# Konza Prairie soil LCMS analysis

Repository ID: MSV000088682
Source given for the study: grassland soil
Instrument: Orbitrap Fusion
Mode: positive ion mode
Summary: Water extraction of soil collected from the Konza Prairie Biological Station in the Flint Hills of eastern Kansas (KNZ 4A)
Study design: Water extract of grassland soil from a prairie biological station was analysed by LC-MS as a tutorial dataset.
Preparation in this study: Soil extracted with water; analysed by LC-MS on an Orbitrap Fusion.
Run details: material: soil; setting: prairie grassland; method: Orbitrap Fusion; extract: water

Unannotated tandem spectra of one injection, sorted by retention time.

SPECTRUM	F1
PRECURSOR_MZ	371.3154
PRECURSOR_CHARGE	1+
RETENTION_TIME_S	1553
69.9628	14
82.9354	15
101.0466	100
110.9781	72
113.0293	14
116.0679	16
128.9777	64
137.1037	35
143.0660	16
147.0477	67
163.0353	14
279.2416	17
284.8801	19
293.1509	35

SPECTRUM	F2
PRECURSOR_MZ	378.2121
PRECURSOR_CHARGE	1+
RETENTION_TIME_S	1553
99.0573	29
100.9753	33
111.0220	44
112.9054	65
141.0656	61
181.0068	53
199.1530	50
200.9829	100
219.1163	44
255.1736	85
280.9938	29
285.2042	30
343.1723	36
360.2502	38

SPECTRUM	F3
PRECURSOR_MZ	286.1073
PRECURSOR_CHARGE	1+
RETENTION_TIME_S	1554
107.0009	14
119.0074	44
123.0212	17
125.1109	14
137.0056	14
139.0170	12
195.0942	17
198.9434	23
208.9927	13
223.0906	51
227.0320	28
233.1425	16
240.0518	100
254.1974	14

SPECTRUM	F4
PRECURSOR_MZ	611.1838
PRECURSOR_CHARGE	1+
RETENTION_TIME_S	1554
90.9593	20
221.0226	51
222.1245	19
238.9943	19
239.9330	23
281.0279	29
285.0193	73
285.9858	40
299.0407	51
300.0159	26
355.0024	81
356.1262	100
401.0363	17
419.6915	18

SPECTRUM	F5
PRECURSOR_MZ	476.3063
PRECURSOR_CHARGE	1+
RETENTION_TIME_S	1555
86.9896	8
88.9246	98
131.1481	3
132.9359	100
177.0696	18
221.0907	3

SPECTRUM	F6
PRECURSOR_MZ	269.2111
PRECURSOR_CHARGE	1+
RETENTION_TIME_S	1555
56.9472	100
81.0405	66
82.9571	54
84.9292	73
95.0751	70
96.9605	66
108.9864	95
123.0741	67
132.9572	89
149.1069	60
151.9538	55
152.9582	89
223.0438	64
237.0291	77

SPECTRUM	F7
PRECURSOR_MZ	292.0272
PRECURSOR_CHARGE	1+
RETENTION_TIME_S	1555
99.0278	9
100.9787	5
109.1103	5
115.1522	5
159.8441	6
174.9961	5
187.0426	6
213.1054	5
252.0312	5
257.0586	4
260.0063	7
271.9213	35
274.0210	9
289.9429	100

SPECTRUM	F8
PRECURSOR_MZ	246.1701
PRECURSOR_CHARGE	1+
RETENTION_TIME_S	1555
68.9326	31
82.9798	56
94.9277	47
96.9207	56
107.0448	28
109.0551	65
111.0243	29
113.0846	27
114.9875	100
123.0436	48
151.0798	34
155.1123	51
185.9287	30
218.0500	33

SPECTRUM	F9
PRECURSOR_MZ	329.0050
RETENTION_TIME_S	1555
115.8716	43
125.1585	44
165.1556	54
185.0628	49
186.1115	43
195.2406	85
196.1878	98
211.0132	53
212.0876	49
212.9410	50
222.0505	47
240.0759	100
296.9825	64
311.0994	50

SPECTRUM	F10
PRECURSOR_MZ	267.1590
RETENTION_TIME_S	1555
100.9568	29
109.1010	28
119.0918	34
120.9893	33
123.0429	28
132.9893	34
149.9893	53
151.0036	100
161.0302	29
162.9759	52
192.9875	34
206.9440	32
221.0206	28
235.0643	48

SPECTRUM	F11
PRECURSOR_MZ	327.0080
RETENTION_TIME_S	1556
95.0719	22
107.0116	27
125.9227	23
136.9633	22
152.1503	22
153.1118	34
179.2189	24
194.9650	58
229.0627	22
233.0257	100
251.1098	29
295.2271	29
309.1684	26
310.2137	30

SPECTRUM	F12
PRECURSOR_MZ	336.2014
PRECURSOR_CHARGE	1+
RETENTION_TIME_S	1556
97.0254	43
99.0018	38
108.9603	49
122.9480	33
136.8732	31
145.0263	30
199.0991	34
203.0140	40
208.9501	32
243.9729	49
257.9682	34
292.0538	60
304.1244	100
318.1142	81

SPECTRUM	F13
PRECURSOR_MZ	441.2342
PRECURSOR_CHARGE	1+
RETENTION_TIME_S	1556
69.9475	44
86.0195	10
97.9637	11
183.0971	48
197.1103	9
211.1027	39
213.1396	21
227.0570	14
231.0446	76
233.1181	10
328.1017	100
338.0679	9
342.0829	11
397.1736	9

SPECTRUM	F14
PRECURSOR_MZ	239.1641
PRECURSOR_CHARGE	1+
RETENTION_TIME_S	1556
104.9881	22
120.9534	59
122.9219	100
133.0701	16
134.9774	17
137.1217	19
146.9686	22
149.0087	17
161.0535	32
163.0121	37
174.9781	16
179.0512	26
206.9980	32
220.9526	23

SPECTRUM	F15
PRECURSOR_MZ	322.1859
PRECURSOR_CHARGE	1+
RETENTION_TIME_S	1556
84.9342	28
95.0041	22
96.9794	27
123.0004	22
130.0774	18
171.0711	18
199.0752	14
237.0812	16
258.1678	17
261.8993	27
276.0504	17
278.1566	20
290.2232	100
304.0633	49

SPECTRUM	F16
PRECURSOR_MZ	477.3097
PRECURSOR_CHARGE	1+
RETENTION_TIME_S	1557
88.8909	88
89.9141	20
108.0844	5
132.9371	100
133.9687	28
148.8855	6
177.1321	17
178.0172	8
222.0854	5
224.8369	8
249.0854	3
300.0529	3
400.2668	3
413.9714	4

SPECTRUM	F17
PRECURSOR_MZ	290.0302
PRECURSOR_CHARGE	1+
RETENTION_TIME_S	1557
74.0036	3
95.1009	4
96.9420	6
123.0620	4
249.9840	4
270.0748	34
287.9633	100

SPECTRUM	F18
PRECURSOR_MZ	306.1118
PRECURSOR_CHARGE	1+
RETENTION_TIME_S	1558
60.0562	9
79.9481	6
95.0459	4
97.1201	4
107.0614	8
122.9684	22
131.0156	4
171.0114	5
188.9279	29
202.9977	100
219.0212	18
262.0267	12
274.1341	4
288.0751	4

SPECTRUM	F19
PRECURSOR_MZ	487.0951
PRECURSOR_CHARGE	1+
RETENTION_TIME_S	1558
139.9787	100
141.9590	14
168.0296	49
168.9087	21
197.0561	33
198.0245	14
215.0588	59
228.7626	17
230.8818	15
242.9976	29
293.0857	12
294.1584	11
396.8045	17
409.9637	17

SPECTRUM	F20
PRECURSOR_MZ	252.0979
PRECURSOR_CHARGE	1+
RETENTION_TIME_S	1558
119.0529	18
135.1557	15
135.8931	80
139.0558	16
149.9193	16
163.8963	20
188.0463	17
191.8799	33
208.0694	18
210.0669	18
220.0745	73
234.0368	25
238.0700	27
252.0955	100

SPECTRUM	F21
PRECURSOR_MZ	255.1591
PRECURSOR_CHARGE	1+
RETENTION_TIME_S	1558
68.9343	25
83.0387	42
92.9991	24
97.1147	44
99.0318	32
108.9434	28
120.9708	65
123.0741	100
139.0419	24
162.9880	23
181.0008	30
209.1106	29
222.9171	31
224.9579	92

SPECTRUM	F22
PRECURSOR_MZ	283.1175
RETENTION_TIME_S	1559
81.0081	18
82.9130	23
84.9884	29
95.0256	23
119.0025	100
121.1193	25
123.0225	21
145.1296	18
205.1282	18
209.0149	28
218.9341	43
233.0249	22
247.0077	21
251.0433	51

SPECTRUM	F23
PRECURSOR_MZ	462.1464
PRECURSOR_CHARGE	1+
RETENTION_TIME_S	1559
72.9669	6
90.9528	6
148.9698	15
166.9383	13
223.0193	5
224.9987	11
259.8792	3
324.9697	8
340.8829	45
358.1016	3
358.9069	100

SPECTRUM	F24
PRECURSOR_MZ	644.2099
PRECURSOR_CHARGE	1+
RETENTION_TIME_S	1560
196.9840	31
254.9741	28
256.0419	100
267.0478	36
270.2446	29
281.9602	71
285.0922	25
298.2128	52
309.9065	25
324.0650	35
337.9393	31
340.1214	72
354.9280	67
366.0427	99

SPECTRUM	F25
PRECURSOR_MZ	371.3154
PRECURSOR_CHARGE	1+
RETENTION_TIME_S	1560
100.0245	14
101.0138	80
111.0532	84
128.9890	100
143.0445	28
146.9379	48
162.9359	16
183.1127	19
268.2083	21
284.9218	22
293.1228	14
299.0775	18
307.0947	18
339.1279	35

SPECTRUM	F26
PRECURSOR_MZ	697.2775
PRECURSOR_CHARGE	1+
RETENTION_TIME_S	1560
116.0639	15
125.9662	48
137.9643	100
143.8692	24
147.9039	41
168.0016	17
186.0491	54
204.1132	39
205.9151	10
209.9288	17
216.9919	11
298.7634	10
301.1281	42
329.1262	19

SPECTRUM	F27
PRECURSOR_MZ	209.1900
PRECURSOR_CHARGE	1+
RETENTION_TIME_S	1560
56.8936	29
80.8928	26
82.9969	44
93.0414	38
107.0568	66
109.0252	65
119.0239	26
121.0388	60
123.0498	30
134.8927	38
149.0247	89
150.9562	100
152.9514	33
191.0216	50

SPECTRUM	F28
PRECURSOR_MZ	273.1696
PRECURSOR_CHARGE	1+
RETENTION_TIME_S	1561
68.9454	29
81.0478	26
92.9635	30
95.0404	68
96.9661	80
98.9736	38
100.9700	74
107.0110	20
121.0462	100
123.0199	64
139.0748	30
241.0094	26
255.0859	28
256.2957	32

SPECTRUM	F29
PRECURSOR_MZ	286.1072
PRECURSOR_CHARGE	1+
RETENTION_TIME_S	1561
95.0206	18
119.0602	40
122.9998	19
134.9771	17
139.1229	53
152.9260	23
195.0770	28
215.1329	20
223.0334	82
226.9881	30
233.0863	20
240.0563	100
251.0968	15
254.0428	22

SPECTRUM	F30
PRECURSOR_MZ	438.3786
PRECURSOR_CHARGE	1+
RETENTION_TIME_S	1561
70.9823	18
88.9594	100
101.0153	19
117.0886	21
121.1423	14
133.0965	87
134.0067	14
176.9655	19
280.9195	14
357.1972	11
358.1973	12
375.1027	11
385.1727	15
420.2678	11

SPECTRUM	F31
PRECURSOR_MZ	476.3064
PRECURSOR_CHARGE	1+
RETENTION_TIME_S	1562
86.8923	5
88.9624	100
132.9813	89
177.0420	16
221.0808	4
224.9288	3

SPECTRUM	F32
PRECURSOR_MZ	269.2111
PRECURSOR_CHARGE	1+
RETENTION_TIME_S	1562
56.9217	86
82.9088	46
84.9160	55
95.0645	63
107.0112	71
109.0748	55
125.0238	51
133.0021	100
135.0049	45
153.0052	73
209.0166	48
220.1113	45
222.9915	62
252.1973	46

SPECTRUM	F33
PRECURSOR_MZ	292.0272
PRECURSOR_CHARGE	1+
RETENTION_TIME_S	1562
98.9803	9
101.0275	5
108.9742	4
139.0980	5
175.0080	4
179.0766	5
189.1114	4
212.9988	4
232.0365	7
248.0576	4
257.1249	10
259.9811	5
271.9198	37
289.9927	100

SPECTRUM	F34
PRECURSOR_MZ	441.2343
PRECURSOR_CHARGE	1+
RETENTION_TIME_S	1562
86.1008	8
98.0400	12
116.0770	12
125.9888	13
183.0759	39
211.0488	28
213.1863	16
214.2516	8
231.0377	65
275.9868	10
328.0479	100
391.2780	7
409.2250	8
423.2270	23

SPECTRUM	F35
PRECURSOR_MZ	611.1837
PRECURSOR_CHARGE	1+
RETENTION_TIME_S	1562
72.8816	20
148.9295	10
149.9093	15
166.8102	12
222.0866	11
239.1425	16
281.1331	12
284.9770	47
285.9012	21
299.1239	17
299.8428	16
354.9928	57
356.0089	100
419.8861	12

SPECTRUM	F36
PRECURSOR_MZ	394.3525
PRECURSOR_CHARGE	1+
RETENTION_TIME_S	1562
56.9831	27
71.0461	75
84.9844	28
86.9280	43
88.0568	29
89.0213	100
133.0045	55
151.0474	22
245.2847	16
279.0494	20
299.1143	16
302.1953	21
344.7701	19
362.2224	23

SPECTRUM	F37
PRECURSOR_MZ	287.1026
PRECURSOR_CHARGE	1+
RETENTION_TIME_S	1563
95.0558	15
111.0907	14
114.0555	14
180.9642	15
183.0148	20
185.0485	36
193.0645	13
195.1283	18
208.1180	54
223.1336	89
224.0872	19
229.0323	100
241.0805	15
254.9839	19

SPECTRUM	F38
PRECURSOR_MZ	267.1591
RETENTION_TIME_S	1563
107.0355	21
121.0821	30
123.0154	20
136.8808	23
149.9089	60
151.0184	100
160.9876	48
175.0146	24
188.9994	19
193.0836	20
203.0143	19
207.1710	24
235.0860	19
249.1225	28

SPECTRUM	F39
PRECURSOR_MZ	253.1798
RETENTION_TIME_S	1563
95.0423	42
105.0111	100
106.9822	29
109.9945	44
119.0130	51
120.0211	99
122.9992	46
133.0068	33
140.9294	60
160.9711	46
177.1513	29
178.9999	70
197.0963	36
221.0012	90

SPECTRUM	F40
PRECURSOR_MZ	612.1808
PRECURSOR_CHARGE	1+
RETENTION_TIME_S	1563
149.0346	27
222.1000	16
223.0620	17
269.1370	17
275.9561	16
283.1688	21
284.8299	72
286.0116	50
287.0346	43
299.1720	51
301.0532	17
355.0196	32
356.1061	87
357.0801	100

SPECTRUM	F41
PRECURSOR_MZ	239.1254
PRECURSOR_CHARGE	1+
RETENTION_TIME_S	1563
81.0055	37
107.1078	43
119.0674	49
121.1574	51
123.0107	100
133.1080	35
134.9770	32
150.9817	43
160.9897	35
178.9901	62
192.9524	53
207.0278	69
221.0585	33
224.9983	44

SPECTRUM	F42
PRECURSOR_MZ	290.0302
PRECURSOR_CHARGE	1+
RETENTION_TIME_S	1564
129.9653	3
249.9667	4
269.9324	36
287.9760	100

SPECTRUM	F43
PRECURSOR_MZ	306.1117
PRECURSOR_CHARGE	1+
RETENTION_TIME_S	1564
59.9761	9
106.9502	12
122.9735	25
171.0527	4
173.9475	3
188.9907	27
202.9866	100
218.9478	15
262.0275	15

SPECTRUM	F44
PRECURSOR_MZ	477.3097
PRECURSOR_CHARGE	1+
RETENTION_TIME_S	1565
88.9862	100
89.9188	21
119.1077	14
133.0974	99
134.0901	44
222.0548	13
227.2291	14
231.0292	13
249.1385	14
251.0447	14
280.9158	15
300.1625	12
320.3310	15
414.0224	11

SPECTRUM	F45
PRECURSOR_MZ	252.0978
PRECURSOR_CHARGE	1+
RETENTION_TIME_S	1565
135.9808	72
138.9745	23
147.0487	19
150.0789	18
178.0545	19
188.1234	21
189.0859	17
192.0848	35
193.0914	26
206.0217	33
216.9554	25
220.0150	100
234.2115	23
235.1080	22

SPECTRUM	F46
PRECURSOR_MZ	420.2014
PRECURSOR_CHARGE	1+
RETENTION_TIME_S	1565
68.9968	4
81.0189	5
110.9703	4
118.9316	100
128.8607	10
137.0350	7
138.8320	3
148.9751	6
171.1503	9
185.1526	4
265.0199	12
283.0114	16

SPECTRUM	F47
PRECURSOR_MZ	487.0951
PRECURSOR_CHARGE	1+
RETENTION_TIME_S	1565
112.0020	12
139.9055	100
142.0136	15
167.9154	52
168.8945	31
197.0933	39
197.8842	22
215.0709	84
242.9569	71
258.0356	12
280.7874	21
316.2633	12
336.9590	11
412.8300	13

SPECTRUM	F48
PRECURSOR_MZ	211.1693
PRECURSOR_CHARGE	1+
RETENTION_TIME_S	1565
66.9093	15
69.0314	26
81.0351	20
82.9307	14
95.0309	36
106.9786	31
109.0175	100
118.9845	25
123.0501	24
132.9986	20
135.0699	53
137.0584	17
150.9762	37
179.0137	19

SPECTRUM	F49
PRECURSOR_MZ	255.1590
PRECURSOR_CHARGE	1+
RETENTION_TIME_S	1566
82.9815	27
94.8847	20
96.8655	22
98.9932	28
109.1187	25
118.8776	22
121.0269	100
122.9950	83
135.1371	18
139.0785	23
209.0178	16
222.9699	26
225.0925	62
237.0872	17

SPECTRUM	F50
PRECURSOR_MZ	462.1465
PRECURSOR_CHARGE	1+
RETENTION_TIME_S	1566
73.0061	9
90.9587	13
148.9585	18
166.9772	8
200.9414	5
225.0413	14
308.0556	3
325.0109	10
341.0396	52
343.1151	6
357.9055	6
358.8530	100
362.7061	5

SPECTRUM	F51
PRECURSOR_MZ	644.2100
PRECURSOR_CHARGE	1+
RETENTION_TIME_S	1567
181.9497	53
239.9419	43
243.1696	42
253.9104	55
255.8983	100
267.0584	28
268.1386	27
282.0244	94
285.0596	43
337.9546	66
340.0557	90
355.0506	48
366.0511	74
443.2752	25

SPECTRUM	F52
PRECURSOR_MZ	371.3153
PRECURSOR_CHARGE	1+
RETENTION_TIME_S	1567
100.9803	52
110.0408	11
111.0152	44
128.9499	100
142.9407	13
146.8987	41
149.0493	10
176.9073	12
203.0934	12
253.0746	10
265.0566	13
268.2835	15
336.1890	11
339.0507	14

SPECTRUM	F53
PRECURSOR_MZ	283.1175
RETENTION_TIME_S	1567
80.9364	24
94.9996	27
104.8617	19
107.1466	19
110.9616	36
119.0024	100
121.1088	26
123.0395	46
137.0958	25
149.1090	23
208.8376	26
219.0478	32
223.0299	25
251.0170	40

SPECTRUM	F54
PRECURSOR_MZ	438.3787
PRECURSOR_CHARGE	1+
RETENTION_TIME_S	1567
56.9674	42
70.9065	22
87.0580	21
88.9261	100
133.0655	81
164.1904	18
182.0046	31
250.8877	20
254.9042	19
276.0117	17
294.0987	20
325.1552	17
357.1153	18
385.1226	19

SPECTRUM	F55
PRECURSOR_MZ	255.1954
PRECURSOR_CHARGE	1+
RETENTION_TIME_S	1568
93.0553	13
95.0504	15
98.8874	22
107.0559	14
109.0691	19
119.0284	13
121.0554	82
122.9228	100
135.0255	13
139.0361	25
161.0861	13
222.9943	23
224.9572	49
226.9626	13

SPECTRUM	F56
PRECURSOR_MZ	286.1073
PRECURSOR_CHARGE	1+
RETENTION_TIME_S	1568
85.0280	22
109.0020	17
118.9296	29
123.0241	17
138.8875	18
153.1496	16
187.0830	20
223.0857	81
226.1241	15
226.9176	37
233.1416	16
239.9653	100
251.0183	18
268.0427	18

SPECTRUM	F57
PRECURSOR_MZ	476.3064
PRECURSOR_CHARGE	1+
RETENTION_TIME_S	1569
71.9077	6
88.9452	91
133.0271	100
177.1562	23
215.0206	6
221.0948	10
225.0108	14
259.0753	7
283.2247	7
298.3157	8
298.9179	8
307.1219	9
359.2150	9
396.2108	7

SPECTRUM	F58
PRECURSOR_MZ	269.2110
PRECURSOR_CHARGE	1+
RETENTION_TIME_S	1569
66.9588	47
81.0351	77
84.9038	72
95.0700	67
97.0467	54
107.0734	44
109.0565	69
133.1085	66
139.1716	45
151.9724	47
153.0224	100
191.0679	44
223.0370	48
237.0864	56

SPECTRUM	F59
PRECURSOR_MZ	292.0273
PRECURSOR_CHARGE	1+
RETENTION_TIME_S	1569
99.0343	5
101.0253	3
109.0688	5
121.1208	4
179.0462	5
187.1776	3
214.1472	3
248.1267	4
260.0588	6
271.9558	29
274.1839	3
289.9614	100

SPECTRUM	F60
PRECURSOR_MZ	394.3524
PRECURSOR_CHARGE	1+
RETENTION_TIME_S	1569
56.9507	29
71.0050	30
85.0165	37
87.0243	26
89.0707	100
107.0995	21
127.1072	18
133.0669	54
151.1299	31
195.1051	31
255.2712	15
312.9354	16
327.0501	20
348.0500	22

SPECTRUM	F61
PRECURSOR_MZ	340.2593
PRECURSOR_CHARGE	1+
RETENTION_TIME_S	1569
100.0355	30
114.1199	7
193.2078	7
196.1222	20
203.1950	7
209.0739	38
210.0734	11
213.1145	68
226.2478	12
227.2177	11
268.9649	7
287.1389	7
304.9796	6
322.2411	100

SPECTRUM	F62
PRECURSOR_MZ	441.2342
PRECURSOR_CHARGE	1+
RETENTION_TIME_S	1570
70.0528	43
125.9421	12
183.1631	50
195.0213	9
201.1606	7
211.0922	23
213.0271	14
231.0182	75
289.0429	9
304.9958	7
328.1630	100
329.0220	7
330.1736	8
409.4160	8

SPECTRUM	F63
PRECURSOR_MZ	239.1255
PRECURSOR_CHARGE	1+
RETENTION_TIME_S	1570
94.9905	19
104.9765	26
109.0981	28
119.0501	26
121.0659	40
123.0232	100
133.0441	19
136.9617	17
139.1051	20
143.0956	20
179.0202	33
193.1490	28
206.9781	44
221.1231	20

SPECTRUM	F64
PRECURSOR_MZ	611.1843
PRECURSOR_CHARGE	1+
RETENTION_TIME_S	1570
72.9277	15
90.9891	25
148.8969	25
221.1955	33
222.1975	54
239.0932	20
284.9088	100
285.9152	72
298.9756	29
299.9566	30
344.8372	14
354.9951	83
356.1231	100
419.8102	13

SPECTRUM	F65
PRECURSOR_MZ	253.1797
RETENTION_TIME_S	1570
59.9314	27
104.9388	94
110.0654	66
119.9921	100
123.0319	24
133.0240	22
140.9765	35
148.9971	25
161.0327	27
166.0903	45
177.1101	22
179.0520	27
193.0418	29
221.0547	53

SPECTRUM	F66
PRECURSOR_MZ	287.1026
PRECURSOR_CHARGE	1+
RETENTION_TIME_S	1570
96.9937	29
111.0836	22
184.9815	38
195.0975	18
208.0538	38
209.9450	15
223.0105	93
224.0641	14
227.0107	17
229.0801	100
241.0813	39
251.0338	15
255.0930	18
269.2074	15

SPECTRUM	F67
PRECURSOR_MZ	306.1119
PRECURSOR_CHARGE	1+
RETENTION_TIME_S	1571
59.9804	8
80.0571	6
106.9793	11
123.0455	22
171.0008	4
188.9108	27
202.9688	100
218.9939	14
246.9794	3
262.0731	15

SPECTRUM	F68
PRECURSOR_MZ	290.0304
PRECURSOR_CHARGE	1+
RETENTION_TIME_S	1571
269.9814	27
288.0466	100

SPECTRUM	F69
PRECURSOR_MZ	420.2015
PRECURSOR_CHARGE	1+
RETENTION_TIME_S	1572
69.0205	5
80.9403	6
82.9663	4
98.9620	4
111.1235	6
118.9042	100
128.9937	9
136.9228	10
171.0546	5
185.0477	3
265.0315	10
283.0806	15
420.2040	13

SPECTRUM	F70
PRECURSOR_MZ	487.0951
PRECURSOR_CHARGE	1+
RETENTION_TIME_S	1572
103.1174	9
120.9795	10
139.8914	100
141.9577	8
168.0210	15
168.9893	21
196.9411	21
214.9675	57
221.0740	10
242.9213	19
295.1153	9
306.0079	11
309.7154	10
378.2603	8

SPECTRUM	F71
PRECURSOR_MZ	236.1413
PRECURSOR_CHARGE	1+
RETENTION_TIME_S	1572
95.9909	8
123.1170	7
135.9510	69
142.0463	100
180.0694	3

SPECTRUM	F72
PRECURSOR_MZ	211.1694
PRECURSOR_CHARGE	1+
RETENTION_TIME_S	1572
68.8967	32
80.9888	33
82.9192	25
95.0217	74
107.0032	51
109.0230	100
119.0657	50
122.9566	53
132.9979	72
135.0872	69
136.9535	29
151.0653	78
165.0167	37
178.9452	67

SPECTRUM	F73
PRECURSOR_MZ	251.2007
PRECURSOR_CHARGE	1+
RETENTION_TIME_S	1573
94.9417	70
104.9004	100
119.0879	34
120.9752	36
123.0027	57
133.0068	40
140.9164	62
147.0465	54
149.0561	46
175.1562	46
191.0821	55
218.9707	68
233.1073	49
234.0091	34

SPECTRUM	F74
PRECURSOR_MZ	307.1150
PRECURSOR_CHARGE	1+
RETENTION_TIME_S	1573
123.0979	13
124.0120	28
189.0020	20
189.9897	32
203.0083	50
204.0099	100
216.9619	11
218.9612	17
220.1032	29
247.0232	10
261.1313	26
263.1248	25
274.9601	26
289.2523	14

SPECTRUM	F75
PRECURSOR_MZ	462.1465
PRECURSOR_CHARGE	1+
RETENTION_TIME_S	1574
73.0113	10
90.9210	16
148.8889	23
166.9577	9
186.9438	3
223.0875	5
225.0167	8
325.0754	6
340.4164	3
341.0817	44
343.0255	7
358.9001	100
429.0124	5

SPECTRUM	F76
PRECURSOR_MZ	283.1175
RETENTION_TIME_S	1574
80.9428	24
82.8805	25
96.9698	24
109.0753	40
110.9886	23
118.9925	100
120.9514	29
122.9964	59
138.9324	24
148.9754	29
205.0480	30
219.1745	43
250.8905	63
265.1860	25

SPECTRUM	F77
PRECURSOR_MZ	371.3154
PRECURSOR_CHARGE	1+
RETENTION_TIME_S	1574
71.0152	14
96.9712	11
100.9022	100
111.0255	77
129.1681	87
146.9647	52
181.0554	7
221.1062	8
241.9258	7
281.0656	7
304.0913	10
311.0385	11
339.1529	30
353.0741	14

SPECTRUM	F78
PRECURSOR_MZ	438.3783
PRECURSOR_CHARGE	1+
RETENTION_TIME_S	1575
56.9537	31
74.0511	12
88.9325	100
117.0878	18
132.9945	53
195.0259	14
212.1457	21
227.2854	26
239.0364	37
258.0326	12
277.3191	14
319.0735	17
325.2321	13
421.2069	14

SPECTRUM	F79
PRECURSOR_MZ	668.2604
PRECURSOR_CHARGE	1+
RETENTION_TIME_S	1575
84.9253	14
90.9230	17
96.9764	11
98.9115	12
127.1616	23
128.9365	15
145.0072	37
146.8989	17
153.0459	6
162.9817	9
165.0439	100
303.9769	7
321.8495	8
501.1784	6

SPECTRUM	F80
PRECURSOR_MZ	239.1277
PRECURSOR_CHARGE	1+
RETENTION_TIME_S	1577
104.9873	11
118.9458	29
121.1602	15
123.1145	100
132.9517	22
135.1152	12
137.0400	11
143.0310	12
146.9958	10
160.9341	14
162.9758	8
178.9670	18
180.9408	17
193.0008	35

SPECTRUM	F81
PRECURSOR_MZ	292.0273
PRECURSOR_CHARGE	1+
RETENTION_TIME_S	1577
99.0433	6
108.9609	8
122.9929	4
125.1448	3
147.0782	7
172.0578	3
187.1357	6
189.0449	4
248.0887	4
257.0925	3
260.0345	9
272.0112	39
273.9853	4
289.9755	100

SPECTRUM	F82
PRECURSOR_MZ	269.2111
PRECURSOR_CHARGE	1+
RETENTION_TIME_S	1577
81.0208	75
84.9845	100
94.9976	59
97.0680	59
106.9778	82
108.9620	62
121.0573	52
123.0776	61
133.0354	81
136.9638	99
149.0853	56
152.9580	72
209.0729	49
222.9833	71

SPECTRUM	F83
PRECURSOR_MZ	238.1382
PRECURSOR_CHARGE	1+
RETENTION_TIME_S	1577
97.9124	5
123.0062	6
138.0352	77
141.9842	100
178.0439	4
205.9685	6
220.1442	4
224.0338	4

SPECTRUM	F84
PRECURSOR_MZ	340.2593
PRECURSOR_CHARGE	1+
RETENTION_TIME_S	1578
100.0546	26
114.0941	6
115.1537	6
128.0580	6
129.0718	5
196.1674	15
209.1860	27
210.1527	7
213.1493	60
223.1224	17
226.2110	12
262.0268	7
322.1780	100
323.1911	6

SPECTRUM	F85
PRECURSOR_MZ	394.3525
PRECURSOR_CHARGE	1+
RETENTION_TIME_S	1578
70.8920	16
73.9986	13
85.0662	24
86.8771	14
89.0435	100
97.9765	15
132.9954	60
150.9506	36
195.0956	29
271.1671	19
288.0652	13
313.3056	19
330.3455	14
377.0378	19

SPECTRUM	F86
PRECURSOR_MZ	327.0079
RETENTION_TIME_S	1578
81.0315	5
94.8652	13
98.9468	100
104.8911	7
123.0405	5
152.9124	13
207.0984	7
229.1634	5
232.8923	22
235.0200	8
251.0076	20
263.0175	5
295.3043	9
309.1067	16

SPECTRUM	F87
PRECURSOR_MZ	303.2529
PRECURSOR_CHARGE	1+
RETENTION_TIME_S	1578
66.9928	3
68.9437	5
85.0667	9
103.0112	12
109.1157	100
127.0501	19
145.0421	4
210.0950	4

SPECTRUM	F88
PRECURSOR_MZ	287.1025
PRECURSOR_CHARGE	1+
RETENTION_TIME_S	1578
94.9571	14
106.8439	11
109.0173	19
111.1210	20
136.8814	11
183.0156	30
184.8270	39
207.9735	37
222.9623	68
229.0592	100
241.1017	14
250.9643	18
255.0801	21
269.1730	17

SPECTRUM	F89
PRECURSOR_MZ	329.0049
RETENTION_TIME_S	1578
111.0923	60
128.9316	65
133.0821	58
136.8654	66
149.0467	52
174.9920	61
186.0467	65
210.8933	99
227.0707	74
237.0973	56
264.9632	69
268.0826	64
297.1881	100
312.0128	59

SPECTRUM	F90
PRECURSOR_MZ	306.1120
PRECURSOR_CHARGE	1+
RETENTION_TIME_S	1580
59.9031	11
79.9908	5
106.9559	12
123.0393	24
171.0332	3
189.0051	23
203.0022	100
219.0067	18
262.0266	12

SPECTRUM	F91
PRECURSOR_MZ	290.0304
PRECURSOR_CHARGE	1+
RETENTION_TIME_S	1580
249.9588	4
269.9831	36
288.0027	100
